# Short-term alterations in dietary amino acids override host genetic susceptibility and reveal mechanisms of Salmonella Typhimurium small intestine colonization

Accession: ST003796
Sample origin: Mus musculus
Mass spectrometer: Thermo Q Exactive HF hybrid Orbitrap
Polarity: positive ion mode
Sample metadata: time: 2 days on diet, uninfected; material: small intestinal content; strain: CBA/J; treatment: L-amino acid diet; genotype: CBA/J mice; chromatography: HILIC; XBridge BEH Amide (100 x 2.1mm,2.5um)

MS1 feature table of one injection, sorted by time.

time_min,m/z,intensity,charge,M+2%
5.44,494.8115,7.9e5,-,-
5.44,714.3454,6.5e5,-,-
5.44,350.1744,5.4e5,1,-
5.45,133.1052,1.9e6,-,-
5.45,663.2903,6.4e5,1,8
5.46,74.0964,2.9e6,-,-
5.46,208.0137,1.0e6,1,16
5.46,122.9245,1.8e6,-,-
5.48,442.2658,5.4e5,1,-
5.48,248.1492,2.7e6,1,-
5.48,124.9226,9.7e5,-,-
5.50,118.0861,2.1e6,-,-
5.50,208.8840,9.9e5,-,-
5.51,279.0507,6.2e5,-,-
5.52,260.0531,1.5e6,1,7
5.52,74.0964,3.1e6,-,-
5.53,710.6535,8.2e5,-,-
5.53,794.6148,6.4e5,1,-
5.53,542.7312,2.3e6,-,-
5.53,374.8083,1.8e6,-,-
5.53,158.0403,1.6e6,-,-
5.53,626.6923,1.2e6,1,55
5.53,544.7291,1.1e6,1,24
5.53,376.8064,6.4e5,1,-
5.54,458.7696,2.8e6,1,43
5.54,133.0317,1.1e6,-,-
5.54,712.6516,6.1e5,-,-
5.57,104.0529,2.4e6,-,-
5.57,393.8925,1.8e6,1,34
5.57,477.8539,7.9e5,-,-
5.57,561.8152,7.2e5,-,-
5.58,309.9311,1.9e6,-,-
5.59,343.0487,7.9e5,-,-
5.60,412.9766,2.3e6,-,-
5.60,496.9380,1.1e6,-,-
5.60,599.9835,1.0e6,-,-
5.60,117.7603,7.0e5,-,-
5.60,580.8993,6.4e5,-,-
5.60,414.9743,6.3e5,-,-
5.60,87.0267,6.6e5,-,-
5.60,156.0468,5.5e5,-,-
5.61,151.0578,9.6e5,-,-
5.61,102.0550,1.7e6,-,-
5.62,552.2298,9.9e5,-,-
5.62,117.7617,1.2e6,-,-
5.62,209.9961,5.3e5,-,-
5.63,118.4118,1.2e6,-,-
5.64,162.1237,5.4e5,-,-
5.64,120.0929,7.9e5,-,-
5.64,148.0427,5.7e5,-,-
5.65,132.1019,3.7e6,-,-
5.65,140.0682,1.3e6,-,-
5.65,257.1470,1.9e6,1,-
5.66,494.8115,8.3e5,-,-
5.67,389.2391,1.7e6,1,-
5.67,745.3061,6.1e5,1,-
5.67,132.1019,3.2e6,-,-
5.67,104.0529,2.3e6,-,-
5.67,427.1952,1.3e6,1,9
5.67,271.1053,6.4e5,1,-
5.68,74.0964,3.0e6,-,-
5.68,312.1318,2.0e6,1,7
5.68,324.1318,1.3e6,1,-
5.68,298.1162,1.1e6,1,8
5.68,755.3484,8.3e5,1,-
5.68,383.1688,6.7e5,1,9
5.68,106.0863,1.0e6,-,-
5.69,632.2770,1.1e6,1,7
5.69,274.1759,1.8e6,1,-
5.69,373.2443,1.2e6,1,-
5.69,360.2126,1.0e6,1,-
5.69,342.1424,1.0e6,1,9
5.69,370.1737,5.4e5,1,-
5.70,286.1759,2.2e6,-,-
5.70,279.1338,1.4e6,1,-
5.70,189.1234,2.9e6,-,-
5.71,332.2177,8.9e5,1,-
5.71,233.1495,2.0e6,-,-
5.71,318.1480,8.5e5,1,-
5.71,304.1865,1.7e6,-,-
5.71,431.2498,6.8e5,-,-
5.71,417.2340,6.6e5,-,-
5.71,447.2234,6.3e5,-,-
5.71,300.1916,6.0e5,1,-
5.71,403.2548,5.3e5,1,-
5.72,132.1019,2.9e6,-,-
5.72,223.1076,1.6e6,1,-
5.72,383.2285,1.5e6,-,-
5.73,162.0761,2.9e6,1,-
5.73,345.2130,9.9e5,1,-
5.73,318.2021,6.4e5,-,-
5.73,394.1970,6.1e5,1,-
5.73,331.1973,5.9e5,1,-
5.73,657.3080,1.1e6,1,-
5.73,357.2129,7.4e5,-,-
5.74,358.1969,1.3e6,1,-
5.74,533.3253,9.8e5,-,-
5.74,132.1019,2.6e6,-,-
5.74,558.1861,2.0e6,1,-
5.74,535.0893,1.8e6,-,-
5.74,215.1390,1.2e6,-,-
5.74,600.1966,6.7e5,-,-
5.74,371.2286,6.0e5,-,-
5.74,346.1970,6.0e5,-,-
5.75,87.0444,1.7e6,1,-
5.75,221.0954,9.5e5,-,-
5.75,419.1769,6.2e5,-,-
5.75,316.1865,1.4e6,1,-
5.75,86.0604,1.3e6,-,-
5.75,440.1120,6.2e5,-,-
5.75,266.1344,5.7e5,-,-
5.76,261.1444,3.1e6,1,-
5.76,260.1604,1.1e6,1,-
5.76,271.1399,1.1e6,1,-
5.76,514.1601,9.7e5,1,-
5.76,205.0819,8.2e5,-,-
5.76,111.1477,7.4e5,-,-
5.76,205.1005,1.6e6,-,-
5.76,206.0482,1.0e6,-,-
5.76,229.1546,8.7e5,-,-
5.76,130.0499,8.2e5,-,-
5.76,519.1154,8.0e5,1,-
5.76,262.1283,6.7e5,-,-
5.76,544.3113,6.2e5,1,-
5.76,498.2880,5.9e5,-,-
5.76,662.2706,5.6e5,1,-
5.77,272.1603,2.5e6,1,-
5.77,243.1339,1.3e6,-,-
5.77,170.6031,8.6e5,-,-
5.77,171.7375,8.5e5,-,-
5.77,259.0923,6.8e5,-,-
5.77,616.2797,6.0e5,-,-
5.77,533.2750,5.7e5,-,-
5.78,92.0372,6.0e5,-,-
5.78,153.1584,2.8e6,-,-
5.78,661.2671,1.8e6,-,-
5.78,717.3924,1.5e6,1,12
5.78,678.2937,1.0e6,-,-
5.78,164.1169,9.3e5,-,-
5.78,163.1095,5.4e5,-,-
5.78,74.0964,3.4e6,-,-
5.78,621.3273,2.6e6,1,-
5.79,203.1391,2.4e6,1,-
5.79,267.1338,7.8e5,1,-
5.79,253.1657,6.1e5,-,-
5.79,310.1759,1.1e6,-,-
5.80,342.1294,2.0e6,1,-
5.80,243.0377,6.4e5,-,-
5.81,205.1006,6.3e5,-,-
5.81,659.2831,9.7e5,1,8
5.81,739.3745,6.1e5,1,-
5.81,755.3485,6.1e5,1,-
5.82,74.0964,3.7e6,-,-
5.82,643.3092,1.1e6,-,-
5.82,494.8115,1.7e6,-,-
5.82,189.1234,1.5e6,-,-
5.84,74.0964,4.0e6,1,-
5.85,122.0712,2.0e6,1,-
5.85,144.0478,7.5e5,1,-
5.86,74.0964,3.8e6,-,-
5.87,74.0964,3.4e6,-,-
5.87,494.8115,1.1e6,1,-
5.87,221.0921,6.4e5,-,-
5.88,132.1019,2.0e6,-,-
5.90,74.0964,3.6e6,-,-
5.93,695.3780,2.7e6,1,7
5.93,676.4388,1.1e6,1,9
5.95,74.0964,3.3e6,-,-
5.97,183.0846,2.8e6,-,-
5.97,104.0707,1.4e6,1,-
5.97,147.0441,9.0e5,-,-
5.98,373.2442,8.1e5,1,-
5.98,189.1234,1.7e6,-,-
5.98,244.0791,6.6e5,-,-
5.99,123.0439,3.6e6,-,-
5.99,126.1364,1.8e6,-,-
6.00,189.1233,2.0e6,1,-
6.00,166.0579,1.7e6,-,-
6.00,446.2606,1.7e6,1,-
6.00,468.2427,1.5e6,1,-
6.00,204.0630,1.2e6,-,-
6.00,405.1055,5.8e5,1,-
6.00,223.1076,1.1e6,1,-
6.00,484.2165,9.6e5,-,-
6.00,810.4114,6.8e5,1,-
6.00,226.0449,5.5e5,-,-
6.01,147.0440,4.1e6,-,-
6.02,166.0579,2.2e6,-,-
6.02,494.8113,7.7e5,-,-
6.02,220.0370,7.0e5,-,-
6.02,204.0631,1.9e6,1,-
6.02,282.1194,1.8e6,-,-
6.03,80.1312,1.8e6,-,-
6.04,204.0631,2.0e6,-,-
6.04,788.4294,9.1e5,1,15
6.05,119.0832,8.9e5,-,-
6.06,91.0545,3.7e6,1,-
6.06,95.0494,2.3e6,-,-
6.06,306.1445,6.1e5,-,-
6.06,230.1247,5.6e5,-,-
